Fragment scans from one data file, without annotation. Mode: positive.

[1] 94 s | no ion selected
605.600 : 1000

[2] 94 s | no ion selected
184.100 : 1000

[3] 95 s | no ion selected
627.500 : 1000

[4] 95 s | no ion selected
605.600 : 1000

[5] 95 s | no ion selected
184.100 : 1000

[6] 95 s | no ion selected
627.500 : 1000

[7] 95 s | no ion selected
605.600 : 1000

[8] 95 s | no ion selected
184.100 : 1000

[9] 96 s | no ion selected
627.500 : 1000

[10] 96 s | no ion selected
605.600 : 1000

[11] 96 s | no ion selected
184.100 : 1000

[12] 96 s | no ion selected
627.500 : 1000

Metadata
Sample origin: Mus musculus
Mass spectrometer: Agilent 6460 QQQ
Fraction: condensate
Metabolite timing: added before incubation
Extract: no heat step
Method: standard dilution 1 in 20
Material: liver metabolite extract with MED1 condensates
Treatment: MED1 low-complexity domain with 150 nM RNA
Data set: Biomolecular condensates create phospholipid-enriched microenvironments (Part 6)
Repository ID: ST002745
